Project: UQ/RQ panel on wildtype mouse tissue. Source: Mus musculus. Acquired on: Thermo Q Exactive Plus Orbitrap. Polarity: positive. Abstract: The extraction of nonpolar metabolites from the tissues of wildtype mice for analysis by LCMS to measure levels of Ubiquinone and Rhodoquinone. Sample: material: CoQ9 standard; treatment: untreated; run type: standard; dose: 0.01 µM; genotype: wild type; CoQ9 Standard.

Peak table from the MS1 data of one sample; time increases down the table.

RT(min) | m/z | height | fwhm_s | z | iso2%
4.52 | 778.7 | 1.5e4 | 7 | 1 | -
4.52 | 768.6 | 1.4e4 | 17 | - | -
4.52 | 713.1 | 9.1e3 | 6 | - | -
4.53 | 830.6 | 2.9e4 | 7 | 1 | -
4.53 | 744.6 | 2.5e4 | 2 | - | -
4.53 | 668.6 | 1.5e4 | 15 | - | -
4.53 | 958.7 | 1.4e4 | 7 | - | -
4.53 | 904.7 | 1.4e4 | 12 | - | -
4.53 | 676.5 | 1.0e4 | 7 | - | -
4.54 | 610.6 | 3.4e4 | 5 | - | -
4.54 | 939.7 | 2.7e4 | 22 | - | -
4.54 | 628.5 | 2.3e4 | 2 | - | -
4.54 | 686.2 | 1.8e4 | 4 | - | -
4.54 | 646.8 | 1.4e4 | 12 | - | -
4.55 | 629.5 | 2.1e4 | 26 | - | -
4.55 | 692.6 | 1.8e4 | 6 | - | -
4.55 | 741.6 | 1.5e4 | 6 | 1 | -
4.55 | 751.7 | 1.4e4 | 9 | - | -
4.55 | 996.8 | 1.3e4 | 6 | 1 | -
4.55 | 652.6 | 1.3e4 | 9 | - | -
4.55 | 635.6 | 1.0e4 | 14 | - | -
4.56 | 706.6 | 3.5e4 | 8 | 1 | -
4.56 | 700.6 | 2.2e4 | 3 | - | -
4.56 | 852.7 | 2.2e4 | 7 | 1 | -
4.56 | 648.6 | 2.2e4 | 8 | - | -
4.56 | 655.5 | 2.1e4 | 33 | 1 | -
4.56 | 715.6 | 2.1e4 | 7 | - | -
4.56 | 650.4 | 2.1e4 | 3 | 1 | -
4.56 | 954.7 | 1.7e4 | 35 | - | -
4.56 | 797.6 | 1.6e4 | 16 | 1 | -
4.56 | 743.6 | 1.6e4 | 5 | - | -
4.56 | 718.6 | 1.2e4 | 4 | - | -
4.56 | 641.5 | 1.2e4 | 5 | - | -
4.56 | 637.6 | 1.1e4 | 8 | - | -
4.56 | 975.7 | 1.0e4 | 19 | - | -
4.57 | 630.7 | 2.2e4 | 9 | - | -
4.57 | 888.8 | 1.7e4 | 4 | - | -
4.57 | 776.7 | 1.3e4 | 4 | - | -
4.57 | 730.2 | 1.3e4 | 2 | - | -
4.57 | 782.7 | 9.5e3 | 9 | - | -
4.57 | 669.0 | 8.5e3 | 5 | - | -
4.58 | 764.7 | 3.6e4 | 6 | 1 | -
4.59 | 866.7 | 3.5e4 | 37 | - | -
4.59 | 628.5 | 3.2e4 | 5 | - | -
4.59 | 611.6 | 2.4e4 | 6 | - | -
4.59 | 952.8 | 2.0e4 | 14 | 1 | -
4.59 | 608.6 | 1.9e4 | 6 | - | -
4.59 | 827.7 | 1.9e4 | 9 | - | -
4.59 | 955.7 | 1.4e4 | 26 | - | -
4.59 | 835.7 | 9.0e3 | 4 | - | -
4.60 | 692.5 | 4.5e4 | 3 | - | -
4.60 | 613.6 | 3.4e4 | 11 | - | -
4.60 | 720.5 | 1.9e4 | 5 | - | -
4.60 | 732.6 | 1.9e4 | 5 | - | -
4.60 | 674.6 | 1.4e4 | 6 | - | -
4.60 | 625.6 | 1.4e4 | 6 | - | -
4.60 | 979.8 | 1.1e4 | 11 | - | -
4.61 | 763.6 | 5.3e4 | 2 | - | -
4.61 | 961.8 | 4.4e4 | 4 | 1 | -
4.61 | 960.8 | 4.1e4 | 4 | - | -
4.61 | 650.6 | 1.7e4 | 17 | - | -
4.61 | 902.7 | 1.4e4 | 23 | - | -
4.61 | 643.5 | 1.3e4 | 7 | - | -
4.61 | 817.6 | 1.1e4 | 6 | - | -
4.61 | 860.7 | 1.1e4 | 9 | - | -
4.62 | 662.6 | 4.9e4 | 4 | - | -
4.62 | 854.7 | 9.8e3 | 4 | - | -
4.63 | 822.7 | 3.0e4 | 7 | - | -
4.63 | 688.6 | 2.7e4 | 6 | 1 | -
4.63 | 714.6 | 2.0e4 | 8 | - | -
4.63 | 631.6 | 1.6e4 | 4 | - | -
4.63 | 726.6 | 1.2e4 | 6 | - | -
4.63 | 636.6 | 1.1e4 | 4 | - | -
4.63 | 638.6 | 8.9e3 | 2 | - | -
4.64 | 720.6 | 4.0e4 | 6 | 1 | -
4.64 | 722.6 | 2.1e4 | 22 | - | -
4.64 | 858.7 | 2.0e4 | 30 | - | -
4.64 | 859.7 | 1.8e4 | 10 | - | -
4.64 | 890.7 | 1.8e4 | 9 | - | -
4.64 | 716.6 | 1.8e4 | 6 | - | -
4.64 | 646.7 | 1.6e4 | 3 | - | -
4.64 | 625.6 | 1.5e4 | 2 | - | -
4.64 | 812.5 | 1.5e4 | 10 | - | -
4.64 | 782.7 | 1.3e4 | 6 | - | -
4.64 | 851.7 | 1.2e4 | 7 | - | -
4.64 | 741.6 | 1.2e4 | 4 | - | -
4.65 | 916.7 | 5.2e4 | 5 | - | -
4.65 | 662.7 | 4.1e4 | 4 | - | -
4.65 | 778.7 | 3.1e4 | 6 | - | -
4.65 | 628.5 | 2.7e4 | 6 | - | -
4.65 | 864.7 | 2.5e4 | 6 | - | -
4.65 | 728.6 | 2.2e4 | 10 | 1 | -
4.65 | 719.5 | 2.1e4 | 9 | - | -
4.65 | 843.7 | 1.7e4 | 26 | - | -
4.65 | 727.6 | 1.6e4 | 20 | - | -
4.65 | 848.7 | 1.6e4 | 7 | 1 | -
4.65 | 879.7 | 1.4e4 | 13 | - | -
4.65 | 622.6 | 1.2e4 | 4 | - | -
4.65 | 714.7 | 1.2e4 | 11 | - | -
4.65 | 874.8 | 1.1e4 | 5 | - | -
4.65 | 666.7 | 1.0e4 | 3 | - | -
4.65 | 876.7 | 1.0e4 | 17 | - | -
4.66 | 629.6 | 2.6e4 | 7 | - | -
4.66 | 746.7 | 2.3e4 | 5 | - | -
4.66 | 748.7 | 9.6e3 | 6 | - | -
4.67 | 644.6 | 3.6e4 | 4 | - | -
4.67 | 880.8 | 2.2e4 | 6 | - | -
4.67 | 862.6 | 2.1e4 | 3 | - | -
4.67 | 734.6 | 1.7e4 | 6 | - | -
4.67 | 804.7 | 1.4e4 | 4 | - | -
4.68 | 676.6 | 3.8e4 | 6 | 1 | -
4.68 | 929.7 | 2.3e4 | 10 | - | -
4.68 | 791.6 | 2.3e4 | 9 | - | -
4.68 | 780.6 | 2.2e4 | 12 | - | -
4.68 | 779.7 | 2.1e4 | 3 | - | -
4.68 | 756.4 | 1.9e4 | 2 | - | -
4.68 | 781.6 | 1.8e4 | 7 | - | -
4.69 | 872.7 | 4.3e4 | 5 | 1 | -
4.69 | 811.4 | 3.1e4 | 5 | - | -
4.69 | 717.4 | 3.0e4 | 2 | - | -
4.69 | 980.8 | 2.6e4 | 6 | 1 | -
4.69 | 819.6 | 2.5e4 | 8 | 1 | -
4.69 | 836.7 | 2.4e4 | 8 | 1 | -
4.69 | 796.5 | 2.2e4 | 7 | - | -
4.69 | 790.6 | 2.1e4 | 11 | - | -
4.69 | 877.7 | 2.0e4 | 7 | - | -
4.69 | 825.6 | 1.4e4 | 17 | - | -
4.69 | 651.5 | 1.3e4 | 6 | - | -
4.70 | 663.8 | 4.9e4 | 3 | - | -
4.70 | 769.4 | 3.8e4 | 4 | - | -
4.70 | 943.7 | 2.9e4 | 48 | 1 | -
4.70 | 821.6 | 2.5e4 | 4 | - | -
4.70 | 670.4 | 2.5e4 | 7 | - | -
4.70 | 756.4 | 2.5e4 | 4 | - | -
4.70 | 824.4 | 2.4e4 | 6 | 1 | -
4.70 | 604.5 | 2.3e4 | 5 | - | -
4.70 | 630.6 | 1.9e4 | 16 | - | -
4.70 | 619.4 | 1.7e4 | 9 | - | -
4.70 | 969.7 | 1.3e4 | 41 | - | -
4.70 | 671.8 | 1.3e4 | 6 | - | -
4.70 | 779.6 | 1.3e4 | 10 | - | -
4.71 | 765.4 | 4.8e4 | 4 | - | -
4.71 | 662.4 | 4.3e4 | 3 | - | -
4.71 | 785.5 | 4.2e4 | 4 | 1 | -
4.71 | 681.2 | 3.9e4 | 4 | - | -
4.71 | 814.6 | 3.8e4 | 7 | 1 | -
4.71 | 664.0 | 3.4e4 | 3 | - | -
4.71 | 633.4 | 3.3e4 | 4 | - | -
4.71 | 681.7 | 3.0e4 | 4 | 1 | -
4.71 | 669.4 | 3.0e4 | 17 | - | -
4.71 | 663.0 | 2.7e4 | 4 | - | -
4.71 | 852.4 | 2.0e4 | 4 | - | -
4.71 | 845.5 | 1.5e4 | 7 | - | -
4.71 | 655.3 | 1.5e4 | 7 | - | -
4.71 | 606.4 | 1.4e4 | 6 | - | -
4.71 | 698.7 | 1.4e4 | 29 | - | -
4.72 | 908.7 | 5.1e4 | 17 | - | -
4.72 | 850.4 | 2.7e4 | 5 | 1 | -
4.72 | 820.6 | 2.4e4 | 6 | - | -
4.72 | 855.3 | 2.3e4 | 5 | 1 | -
4.72 | 959.7 | 2.2e4 | 7 | - | -
4.72 | 757.4 | 2.2e4 | 5 | - | -
4.72 | 823.5 | 2.1e4 | 6 | - | -
4.72 | 783.6 | 2.1e4 | 10 | - | -
4.72 | 662.7 | 1.6e4 | 12 | - | -
4.73 | 721.5 | 5.0e4 | 6 | - | -
4.73 | 841.6 | 3.1e4 | 14 | 1 | -
4.73 | 863.6 | 2.6e4 | 13 | 1 | -
4.73 | 742.5 | 1.8e4 | 7 | - | -
4.73 | 950.7 | 1.7e4 | 12 | - | -
4.73 | 978.8 | 1.6e4 | 13 | - | -
4.74 | 734.7 | 3.8e4 | 5 | 1 | -
4.74 | 828.7 | 3.2e4 | 2 | - | -
4.74 | 760.2 | 1.7e4 | 4 | 1 | -
4.75 | 936.7 | 5.2e4 | 14 | - | -
4.75 | 600.6 | 3.0e4 | 5 | - | -
4.75 | 605.5 | 2.9e4 | 4 | - | -
4.75 | 753.6 | 2.4e4 | 4 | - | -
4.75 | 733.5 | 1.9e4 | 4 | - | -
4.75 | 818.7 | 1.6e4 | 3 | - | -
4.75 | 812.6 | 1.3e4 | 25 | - | -
4.75 | 827.6 | 1.3e4 | 4 | - | -
4.76 | 630.8 | 2.0e4 | 18 | - | -
4.76 | 756.6 | 1.5e4 | 5 | - | -
4.76 | 957.7 | 1.5e4 | 6 | - | -
4.76 | 714.7 | 1.5e4 | 6 | - | -
4.76 | 844.7 | 1.3e4 | 5 | - | -
4.76 | 678.6 | 1.3e4 | 5 | - | -
4.76 | 656.5 | 1.2e4 | 4 | - | -
4.76 | 771.6 | 1.2e4 | 2 | - | -
4.78 | 637.5 | 1.5e4 | 2 | - | -
4.78 | 625.6 | 1.4e4 | 4 | - | -
4.78 | 782.7 | 1.3e4 | 4 | - | -
4.78 | 695.6 | 1.3e4 | 2 | - | -
4.78 | 626.6 | 1.2e4 | 3 | - | -
4.78 | 766.7 | 1.1e4 | 4 | - | -
4.78 | 971.7 | 1.1e4 | 9 | - | -
4.78 | 830.7 | 1.0e4 | 12 | - | -
4.79 | 658.6 | 4.2e4 | 5 | 1 | -
4.79 | 850.7 | 2.3e4 | 10 | - | -
